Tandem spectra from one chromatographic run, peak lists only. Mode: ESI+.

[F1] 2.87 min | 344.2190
(113.061,11)  (114.089,8)  (119.061,11)  (131.067,11)  (133.087,100)  (140.971,10)  (176.103,10)  (177.113,41)  (178.050,9)  (178.119,10)  (195.131,12)  (220.017,10)  (239.189,9)  (240.154,12)  (251.009,8)  (274.969,7)  (283.186,15)  (284.189,9)  (287.113,8)  (327.160,8)  (327.197,10)  (328.213,16)

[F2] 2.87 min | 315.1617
(125.043,28)  (132.068,100)  (133.074,26)  (147.099,28)  (171.091,55)  (171.955,28)  (172.097,35)  (173.112,27)  (209.111,28)  (222.105,28)  (225.139,40)  (227.128,28)  (229.099,29)  (237.137,34)  (239.152,34)  (255.150,81)  (267.156,37)  (269.167,55)  (279.145,38)  (280.172,35)  (285.161,41)  (297.159,67)

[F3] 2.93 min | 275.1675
(104.046,17)  (131.061,38)  (132.069,66)  (133.076,39)  (145.074,45)  (159.091,40)  (170.082,20)  (171.094,27)  (173.104,21)  (183.091,31)  (185.110,29)  (187.083,18)  (197.109,17)  (199.121,16)  (209.117,19)  (239.154,48)  (240.162,19)  (241.171,28)  (245.162,18)  (257.167,67)  (258.173,22)  (259.183,100)

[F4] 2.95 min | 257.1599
(98.977,10)  (103.028,5)  (111.983,6)  (123.863,4)  (127.964,6)  (131.059,14)  (132.069,26)  (132.961,6)  (133.074,6)  (135.047,4)  (145.076,15)  (158.083,5)  (169.076,4)  (170.088,4)  (173.102,5)  (184.951,5)  (197.106,4)  (213.146,6)  (215.093,6)  (215.154,32)  (225.129,7)  (243.151,100)

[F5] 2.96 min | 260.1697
(98.974,1)  (119.062,1)  (131.060,11)  (131.081,2)  (132.068,34)  (133.075,5)  (145.077,17)  (146.083,4)  (158.085,2)  (159.091,3)  (171.093,2)  (172.103,2)  (173.106,2)  (185.106,1)  (187.122,2)  (201.138,1)  (215.155,37)  (216.158,7)  (225.141,2)  (242.164,2)  (243.151,100)  (244.155,16)

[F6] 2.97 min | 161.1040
(114.851,11)  (117.042,26)  (117.063,13)  (119.057,9)  (129.872,6)  (131.061,24)  (132.068,100)  (133.066,7)  (145.038,13)  (145.079,10)  (145.104,15)  (146.084,11)

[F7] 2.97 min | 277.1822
(109.101,16)  (131.061,8)  (132.068,29)  (133.079,12)  (145.078,14)  (147.056,9)  (151.076,9)  (155.190,9)  (159.090,8)  (161.087,8)  (173.110,9)  (187.126,16)  (189.128,8)  (199.122,15)  (219.024,9)  (224.220,9)  (241.174,20)  (257.163,26)  (259.181,100)  (259.211,21)  (260.183,12)  (261.155,8)

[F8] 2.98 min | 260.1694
(104.051,2)  (119.061,3)  (131.061,8)  (132.069,40)  (133.073,6)  (145.077,18)  (146.084,6)  (158.085,3)  (159.093,6)  (171.091,2)  (172.098,3)  (173.109,3)  (174.112,1)  (187.125,3)  (188.132,1)  (201.136,2)  (215.155,44)  (216.160,7)  (242.171,1)  (243.151,100)  (244.154,16)  (245.162,4)

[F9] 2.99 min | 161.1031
(59.055,10)  (111.038,7)  (119.055,12)  (131.060,38)  (131.860,7)  (132.070,100)  (133.083,8)  (145.035,14)  (145.075,16)  (146.042,10)  (146.083,10)  (158.060,11)

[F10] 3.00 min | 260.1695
(98.972,7)  (116.990,4)  (131.064,4)  (132.068,62)  (132.098,4)  (133.073,8)  (145.077,17)  (146.082,8)  (158.085,6)  (158.991,4)  (159.097,4)  (171.089,7)  (172.097,6)  (174.093,4)  (195.018,4)  (199.122,4)  (201.136,6)  (202.834,4)  (215.155,47)  (216.158,9)  (243.151,100)  (244.153,15)

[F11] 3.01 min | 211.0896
(62.975,61)  (91.034,40)  (92.046,30)  (130.040,40)  (132.066,47)  (135.049,46)  (140.051,45)  (140.966,58)  (141.020,30)  (147.048,45)  (157.078,50)  (165.038,55)  (167.061,74)  (168.065,74)  (181.078,32)  (182.080,32)  (183.093,77)  (184.088,93)  (192.063,24)  (194.068,41)  (195.079,100)  (196.077,48)

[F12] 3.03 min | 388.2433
(63.060,9)  (89.063,10)  (90.056,7)  (126.902,10)  (133.087,100)  (134.096,11)  (135.102,7)  (149.027,16)  (175.096,8)  (177.113,70)  (178.118,11)  (195.119,9)  (207.144,9)  (221.135,31)  (222.140,8)  (283.179,17)  (296.077,9)  (327.014,11)  (327.200,15)  (328.224,9)  (353.220,8)  (371.227,30)

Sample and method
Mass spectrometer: impact
This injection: method: injection 20 uL; extract: C18 solid-phase filter; material: sea surface water
Title: CAICE CARB C18 Aerosol Headspace Samples Maxis Impact LCMS Runs
Tags: CAICE
